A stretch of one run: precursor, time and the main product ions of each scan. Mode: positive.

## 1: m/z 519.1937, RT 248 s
133.0854 (9),
147.0396 (11),
250.0992 (9),
309.2178 (12),
337.1037 (10),
475.2037 (15),
499.2645 (10),
517.1224 (9),
517.2787 (10),
519.1952 (100)

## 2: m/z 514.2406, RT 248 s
99.0832 (24),
142.9393 (25),
145.0983 (25),
173.0806 (34),
217.1062 (54),
219.0759 (45),
235.1601 (24),
323.1583 (23),
497.2129 (100),
498.2119 (27)

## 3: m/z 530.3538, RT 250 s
87.0440 (35),
104.0798 (38),
147.1044 (31),
201.1072 (36),
222.8986 (31),
262.1465 (37),
343.1862 (32),
348.9590 (33),
377.2082 (33),
530.3495 (100)

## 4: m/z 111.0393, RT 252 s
79.0180 (100),
87.0050 (90),
97.0270 (97),
99.0130 (83),
102.9229 (74)

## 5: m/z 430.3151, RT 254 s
109.0664 (8),
111.0445 (11),
127.0746 (8),
155.0701 (100),
173.0780 (36),
217.1053 (25),
227.1281 (13),
261.1307 (17),
389.1812 (17),
430.3142 (29)

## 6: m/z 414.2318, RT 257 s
94.0686 (58),
95.0845 (62),
122.0336 (100),
135.1189 (52),
160.9444 (62),
171.1019 (55),
195.1358 (87),
295.2151 (77),
355.1766 (54),
414.2303 (57)

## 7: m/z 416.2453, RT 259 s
122.0270 (79),
149.1314 (25),
177.1265 (35),
179.1412 (33),
195.1371 (59),
277.2170 (65),
278.2194 (22),
295.2310 (28),
414.2806 (22),
416.2441 (100)

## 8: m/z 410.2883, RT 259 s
85.0249 (27),
111.0769 (26),
161.1361 (24),
164.0894 (30),
236.0021 (25),
249.1787 (26),
327.0833 (25),
359.1365 (27),
371.1859 (27),
410.2868 (100)

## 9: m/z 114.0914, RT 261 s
83.0349 (13),
114.0914 (100)

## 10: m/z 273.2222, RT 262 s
163.0774 (69),
177.1642 (61),
187.1468 (62),
190.0844 (100),
199.1441 (70),
214.9132 (57),
219.2098 (53),
232.9307 (48),
233.9786 (79),
255.2338 (58)

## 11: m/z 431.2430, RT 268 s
102.0696 (26),
125.0958 (34),
153.0958 (33),
189.1182 (35),
227.1287 (100),
228.1355 (28),
245.1413 (48),
296.1109 (27),
397.2278 (41),
415.2324 (72)

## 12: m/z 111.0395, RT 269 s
88.0223 (41),
96.6935 (27),
98.5124 (100),
99.0121 (40),
99.5071 (48),
99.5299 (42),
100.1645 (4),
108.5355 (44),
109.0373 (43)

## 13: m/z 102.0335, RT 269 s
79.0158 (41),
84.9607 (23),
97.0261 (100)

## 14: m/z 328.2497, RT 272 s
85.0304 (58),
85.8776 (60),
109.0706 (88),
211.0461 (59),
235.9686 (83),
268.9852 (71),
269.1776 (100),
270.2876 (65),
309.2177 (83),
311.2199 (67)

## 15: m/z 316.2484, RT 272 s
89.0736 (53),
101.0699 (56),
105.0311 (52),
107.0598 (62),
130.0489 (100),
134.0687 (52),
147.0783 (63),
149.0601 (78),
217.0168 (54),
297.1072 (53)

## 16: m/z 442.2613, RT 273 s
131.0877 (38),
137.0893 (46),
203.1433 (44),
221.1507 (47),
237.1181 (41),
239.8380 (39),
291.1950 (39),
303.2350 (40),
305.2487 (41),
442.2548 (100)

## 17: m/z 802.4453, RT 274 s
173.0829 (34),
177.1165 (36),
287.1721 (31),
433.0859 (31),
437.2370 (29),
525.8835 (31),
551.3491 (30),
786.4187 (34),
798.4278 (31),
802.4366 (100)

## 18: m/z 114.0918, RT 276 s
113.0361 (12),
113.0614 (11),
114.0401 (8),
114.0656 (24),
114.0909 (100),
114.1102 (19)

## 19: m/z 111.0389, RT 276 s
87.0050 (77),
88.0212 (68),
90.9445 (48),
96.0085 (47),
97.0303 (70),
99.0113 (55),
100.0332 (40),
105.0127 (88),
109.0394 (100),
111.0392 (56)

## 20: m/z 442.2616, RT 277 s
123.1130 (19),
132.9936 (19),
133.0647 (18),
147.1191 (19),
155.0822 (19),
185.1355 (21),
203.1477 (20),
303.2342 (33),
314.2120 (19),
442.2645 (100)

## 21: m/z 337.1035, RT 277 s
101.0598 (30),
223.0587 (27),
273.0366 (20),
276.9297 (35),
287.1352 (29),
289.9650 (24),
290.1986 (21),
301.2263 (41),
335.1828 (31),
337.1006 (100)

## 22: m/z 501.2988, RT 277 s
135.0880 (27),
173.1311 (23),
179.0490 (22),
179.0578 (23),
221.1537 (24),
305.2447 (30),
306.2638 (24),
399.2782 (24),
499.2812 (25),
501.2940 (100)

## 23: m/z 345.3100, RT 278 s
93.0667 (34),
114.0953 (40),
125.0973 (38),
163.1460 (40),
181.1260 (36),
213.1102 (38),
217.0870 (40),
240.2316 (100),
327.2247 (32),
345.3149 (42)

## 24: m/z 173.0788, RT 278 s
97.9938 (23),
126.9563 (22),
155.1119 (32),
155.9822 (17),
173.0756 (100)

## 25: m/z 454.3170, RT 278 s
101.0619 (9),
119.0901 (10),
133.0971 (9),
144.1134 (11),
153.1253 (9),
227.1270 (8),
391.1648 (9),
396.2769 (9),
436.8467 (9),
454.3157 (100)

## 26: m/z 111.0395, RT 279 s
87.0032 (55),
88.0223 (56),
96.0086 (70),
97.0124 (88),
97.0280 (100),
99.0105 (60),
100.0342 (63)

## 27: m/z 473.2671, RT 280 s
164.9411 (38),
186.1257 (35),
259.1585 (36),
268.1869 (35),
278.2236 (35),
305.0232 (39),
357.1916 (36),
388.9191 (35),
470.2916 (35),
473.2710 (100)

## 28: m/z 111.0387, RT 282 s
79.0162 (39),
85.9457 (34),
87.0025 (58),
88.0234 (94),
96.0105 (100),
97.0280 (17),
99.0119 (38)

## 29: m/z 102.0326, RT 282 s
88.0209 (100),
97.0104 (56),
97.0294 (46),
98.0332 (59)

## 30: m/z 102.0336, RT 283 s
88.0217 (100),
97.0276 (69),
100.0351 (49)

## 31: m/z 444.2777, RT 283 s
121.1031 (54),
127.0796 (37),
164.0334 (35),
305.2489 (47),
361.1172 (37),
369.9041 (40),
409.2225 (43),
424.9008 (39),
429.2514 (71),
444.2803 (100)

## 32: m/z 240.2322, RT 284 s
109.1038 (6),
119.0901 (9),
123.1175 (8),
182.9822 (4),
183.1715 (14),
196.0953 (8),
197.1100 (8),
202.9806 (9),
212.1768 (9),
240.2322 (100)

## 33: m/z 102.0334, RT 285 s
79.0171 (44),
88.0231 (100),
88.8842 (15),
97.0339 (37),
97.0535 (26)

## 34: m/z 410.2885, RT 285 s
118.0122 (41),
125.0996 (45),
165.1275 (68),
180.8907 (47),
185.1290 (42),
226.0318 (41),
241.2318 (53),
289.1769 (48),
395.2764 (34),
410.2894 (100)

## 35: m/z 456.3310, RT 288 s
100.0850 (20),
135.0048 (18),
136.1181 (18),
141.0040 (18),
144.1024 (23),
209.0466 (23),
253.2196 (25),
390.9760 (19),
437.2580 (19),
456.3307 (100)

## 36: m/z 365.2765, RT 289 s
140.1413 (37),
184.0756 (31),
184.1754 (34),
208.8799 (31),
209.0868 (32),
240.2316 (32),
306.9740 (35),
307.2651 (41),
313.2050 (39),
365.2812 (100)

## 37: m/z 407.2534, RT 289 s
133.0853 (41),
139.0479 (40),
171.1020 (32),
177.1086 (32),
347.1786 (32),
350.3640 (36),
366.2921 (30),
370.2406 (28),
391.3574 (31),
407.2549 (100)

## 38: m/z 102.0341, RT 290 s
88.0230 (55),
90.5275 (51),
91.0241 (50),
99.5295 (100)

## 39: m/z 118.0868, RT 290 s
83.5430 (23),
98.8320 (21),
115.0103 (20),
118.0883 (100)

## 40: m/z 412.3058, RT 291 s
99.0832 (100),
117.0897 (35),
209.1156 (36),
220.9351 (28),
222.9282 (34),
223.1301 (28),
260.9377 (30),
271.0006 (38),
382.8934 (30),
412.3116 (99)

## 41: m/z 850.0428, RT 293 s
89.0594 (52),
195.0610 (52),
231.1078 (64),
283.1726 (100),
351.7159 (53),
353.1789 (54),
467.7688 (61),
474.1710 (53),
773.2178 (57),
807.9997 (100)

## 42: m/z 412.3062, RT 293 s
113.0985 (61),
143.9940 (40),
173.1624 (45),
233.1887 (55),
273.0431 (32),
280.1679 (40),
342.8620 (32),
387.6967 (38),
410.2928 (43),
412.3047 (100)

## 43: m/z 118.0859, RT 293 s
75.7168 (19),
118.0857 (100)

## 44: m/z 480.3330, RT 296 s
93.0725 (20),
102.0696 (21),
145.1031 (35),
172.1282 (19),
199.1246 (22),
287.2263 (19),
301.2161 (19),
408.9532 (19),
415.1069 (19),
480.3291 (100)

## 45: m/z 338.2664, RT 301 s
156.1512 (32),
176.9792 (44),
203.9931 (31),
213.0668 (30),
214.1389 (32),
247.0340 (39),
280.2247 (30),
280.8973 (46),
308.8964 (42),
338.2625 (100)

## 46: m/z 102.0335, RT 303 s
79.0198 (35),
84.9626 (19),
88.0229 (79),
95.9599 (19),
97.0278 (100),
98.8894 (24)

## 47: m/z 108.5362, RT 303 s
89.5057 (26),
90.9445 (57),
98.5135 (100),
105.0169 (65)

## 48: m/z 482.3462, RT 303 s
132.1148 (19),
157.1290 (20),
185.0615 (20),
185.1264 (17),
251.1062 (23),
337.0673 (20),
339.0008 (19),
343.2562 (19),
416.7327 (19),
482.3448 (100)

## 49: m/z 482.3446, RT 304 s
119.0944 (21),
147.1094 (18),
177.1271 (18),
191.1356 (20),
193.0809 (20),
249.1504 (17),
265.0576 (18),
402.8692 (20),
430.2609 (23),
482.3433 (100)

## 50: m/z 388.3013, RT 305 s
145.0478 (29),
191.1712 (30),
198.1549 (39),
209.1901 (28),
293.2236 (35),
311.1150 (28),
311.2097 (32),
330.2474 (51),
386.2417 (35),
388.3064 (100)

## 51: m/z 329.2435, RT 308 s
84.0489 (48),
98.9835 (43),
125.0966 (52),
129.0684 (73),
130.0515 (100),
165.1173 (37),
183.1698 (49),
200.2054 (45),
311.2556 (54),
312.2665 (63)

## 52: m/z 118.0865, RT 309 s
118.0014 (7),
118.0858 (100)

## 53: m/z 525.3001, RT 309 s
99.0257 (36),
115.0550 (27),
144.0107 (47),
145.1030 (32),
162.0180 (30),
233.1705 (32),
234.1490 (39),
366.1399 (29),
441.8216 (33),
525.2986 (100)

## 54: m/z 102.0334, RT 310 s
79.0178 (31),
88.0229 (100),
97.0270 (33)

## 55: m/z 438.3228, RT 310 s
85.0267 (22),
129.0909 (23),
231.1653 (21),
281.9276 (20),
336.2901 (21),
339.2128 (20),
353.0669 (23),
365.2656 (26),
420.1320 (25),
438.3181 (100)

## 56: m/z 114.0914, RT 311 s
110.5286 (29),
114.0931 (100)

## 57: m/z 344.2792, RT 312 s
213.0463 (52),
230.2473 (67),
240.2324 (100),
241.2310 (55),
285.2084 (59),
293.2135 (64),
306.9669 (70),
307.2282 (68),
309.2056 (48),
316.9418 (49)

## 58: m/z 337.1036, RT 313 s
176.0730 (24),
208.9545 (49),
238.9122 (4),
267.7117 (23),
290.2053 (25),
296.2133 (28),
309.1651 (19),
317.2002 (26),
321.3170 (36),
337.1078 (100)

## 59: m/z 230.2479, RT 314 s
80.9469 (82),
107.0865 (100),
109.0643 (53),
142.9487 (61),
212.1160 (91),
212.2361 (67),
214.0050 (88)

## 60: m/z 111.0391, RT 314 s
87.0050 (100),
88.0223 (43),
93.0706 (96),
96.0085 (88),
97.0300 (84),
99.0099 (84)

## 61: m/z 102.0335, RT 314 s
79.0197 (66),
88.0219 (100),
89.0229 (51),
97.0298 (67)

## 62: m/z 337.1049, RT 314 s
135.1134 (24),
179.1064 (25),
200.9126 (25),
223.0885 (24),
277.2209 (31),
280.9671 (31),
297.1140 (25),
319.2145 (30),
320.1280 (35),
337.1097 (100)

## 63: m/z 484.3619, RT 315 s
145.0520 (30),
183.1031 (31),
184.0728 (38),
197.0819 (29),
281.2436 (27),
327.1049 (28),
400.1882 (25),
414.2767 (25),
451.8140 (25),
484.3637 (100)

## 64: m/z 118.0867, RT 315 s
102.0515 (25),
118.0869 (100)

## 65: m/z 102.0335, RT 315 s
79.0191 (100),
88.0222 (39),
88.0800 (14),
92.0702 (7),
97.0284 (78)

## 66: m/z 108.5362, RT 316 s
77.9980 (31),
78.4957 (10),
79.6678 (10),
96.0065 (38),
98.3937 (18),
98.4213 (23),
98.5143 (100),
100.5249 (38),
102.2242 (13),
106.5153 (28)

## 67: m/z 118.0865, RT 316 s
108.0204 (4),
118.0867 (100)

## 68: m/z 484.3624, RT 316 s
80.9469 (25),
142.9320 (26),
151.1098 (28),
154.0614 (26),
176.1548 (27),
245.1843 (28),
268.0988 (26),
321.0248 (36),
341.2221 (27),
484.3648 (100)

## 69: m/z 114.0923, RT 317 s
85.0633 (13),
97.0691 (20),
114.0928 (100)

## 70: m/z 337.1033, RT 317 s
113.0212 (35),
136.0926 (31),
239.2011 (24),
241.1359 (30),
258.8928 (28),
261.2169 (25),
297.0624 (34),
315.1429 (30),
321.2065 (35),
337.0989 (100)

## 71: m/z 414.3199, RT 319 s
210.9708 (12),
221.0147 (12),
253.1735 (15),
261.9338 (16),
268.2648 (14),
270.1631 (13),
350.8923 (17),
391.2312 (14),
412.3003 (16),
414.3199 (100)

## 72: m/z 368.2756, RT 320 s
85.0303 (24),
150.1387 (26),
157.0490 (27),
259.1710 (24),
268.2618 (100),
268.3169 (27),
271.0035 (26),
280.0746 (24),
282.1577 (31),
368.2783 (60)

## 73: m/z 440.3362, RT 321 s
128.1124 (18),
153.1266 (15),
174.9853 (18),
239.0044 (15),
288.7542 (15),
333.1512 (15),
383.8740 (16),
438.1956 (18),
438.3196 (19),
440.3356 (100)

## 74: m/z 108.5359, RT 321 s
90.9482 (26),
97.8777 (8),
98.5120 (100)

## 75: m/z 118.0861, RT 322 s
82.0146 (7),
118.0864 (100)

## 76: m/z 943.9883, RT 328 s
264.9833 (26),
323.1800 (24),
392.2901 (21),
453.0701 (23),
493.1136 (27),
528.9610 (22),
575.1598 (19),
680.2945 (20),
888.5742 (20),
943.9907 (100)

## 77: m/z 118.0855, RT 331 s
105.3328 (26),
118.0863 (100)

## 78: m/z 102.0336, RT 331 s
79.0179 (43),
88.0226 (59),
88.1230 (20),
97.0283 (100)

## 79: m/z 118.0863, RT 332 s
118.0862 (100),
118.1483 (30)

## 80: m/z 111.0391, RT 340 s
77.9999 (45),
79.0251 (66),
87.0051 (61),
88.0203 (60),
91.8645 (31),
96.0076 (60),
97.0290 (62),
99.0116 (100),
109.0395 (45),
111.0352 (43)

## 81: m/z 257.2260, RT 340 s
85.1203 (71),
121.1010 (58),
135.1159 (58),
143.1034 (56),
150.1342 (58),
161.1339 (57),
163.1482 (63),
175.1434 (100),
187.9802 (52),
211.1359 (66)

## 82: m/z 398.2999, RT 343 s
107.9688 (96),
123.1196 (79),
135.1134 (100),
161.1286 (86),
258.1065 (81),
316.8852 (93),
347.1082 (85),
352.0739 (88),
381.3737 (86),
396.3138 (93)

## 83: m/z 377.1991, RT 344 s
149.0956 (26),
173.0944 (31),
240.3032 (30),
257.2354 (34),
297.2396 (100),
337.2224 (34),
353.1565 (26),
355.2193 (50),
361.3022 (30),
363.3191 (30)

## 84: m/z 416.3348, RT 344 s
86.0305 (22),
156.0765 (26),
157.0516 (25),
168.1866 (24),
177.1669 (21),
334.2917 (22),
354.9034 (22),
358.6922 (21),
396.1620 (24),
416.3346 (100)

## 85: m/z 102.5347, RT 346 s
79.0199 (48),
84.9589 (11),
88.0225 (100),
89.0248 (56),
92.0283 (46),
97.0337 (58),
98.0293 (68),
100.0332 (42)

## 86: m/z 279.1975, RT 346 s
149.0228 (77),
166.0535 (100),
205.0989 (95),
205.1644 (84),
218.1045 (70),
219.0392 (70),
233.1371 (68),
240.0999 (59),
269.1318 (82),
279.1971 (80)

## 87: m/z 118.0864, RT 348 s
99.0436 (33),
118.0869 (100)

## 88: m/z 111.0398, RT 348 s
88.0233 (85),
99.0100 (67),
100.0373 (100),
111.0393 (92)

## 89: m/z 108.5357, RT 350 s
98.0155 (62),
98.5115 (100),
105.9724 (19)

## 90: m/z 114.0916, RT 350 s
109.0435 (9),
114.0908 (100)

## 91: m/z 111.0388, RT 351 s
88.0260 (47),
97.0249 (100),
99.0141 (62),
109.0374 (52),
111.0381 (55)

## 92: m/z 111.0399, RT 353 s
74.9714 (15),
79.0162 (72),
87.0042 (100),
88.0234 (50),
96.0103 (73),
97.0313 (88),
99.0109 (64),
100.0333 (67),
109.0373 (83)

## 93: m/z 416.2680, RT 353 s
123.1153 (23),
137.1336 (21),
151.0961 (39),
167.0978 (21),
263.1711 (23),
319.2896 (100),
320.2940 (38),
336.3141 (27),
383.2475 (23),
413.5004 (28)

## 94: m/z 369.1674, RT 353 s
130.0481 (38),
142.9416 (34),
147.0661 (56),
201.0000 (41),
255.1768 (41),
269.2591 (63),
275.2617 (41),
289.2174 (42),
301.1850 (43),
369.1705 (100)

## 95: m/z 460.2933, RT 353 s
85.0634 (52),
119.0944 (52),
195.1205 (87),
302.1483 (40),
363.3106 (100),
365.3151 (48),
383.1580 (45),
393.2514 (43),
401.1793 (41),
432.8794 (41)

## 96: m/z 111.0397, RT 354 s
87.0069 (100),
88.0223 (95),
98.9269 (23)

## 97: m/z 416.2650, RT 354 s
93.8567 (44),
125.0551 (42),
133.0624 (95),
140.0650 (45),
231.0596 (39),
309.1723 (48),
319.2868 (100),
320.2879 (85),
336.3062 (55),
414.3295 (52)

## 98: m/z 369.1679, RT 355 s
142.9405 (100),
171.0319 (38),
187.0245 (39),
207.0995 (39),
211.2050 (38),
268.2563 (77),
268.8613 (45),
269.2645 (40),
342.8768 (52),
369.1678 (98)

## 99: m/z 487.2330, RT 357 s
232.1638 (36),
233.9696 (27),
271.1609 (29),
375.1068 (28),
383.1074 (31),
383.2751 (27),
394.9681 (33),
407.3373 (42),
415.2202 (31),
487.2284 (100)

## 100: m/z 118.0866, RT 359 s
95.1650 (27),
114.2249 (2),
118.0879 (100)

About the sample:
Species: Homo sapiens
Mass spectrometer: maXis
Study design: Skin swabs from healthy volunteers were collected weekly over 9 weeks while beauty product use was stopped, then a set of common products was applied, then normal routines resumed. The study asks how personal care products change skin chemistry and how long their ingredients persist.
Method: C18 positive ESI, maXis Q-TOF
Treatment: no beauty products
Clinical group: healthy
Material: skin swab, Armpit
Time: week 1.5
Project: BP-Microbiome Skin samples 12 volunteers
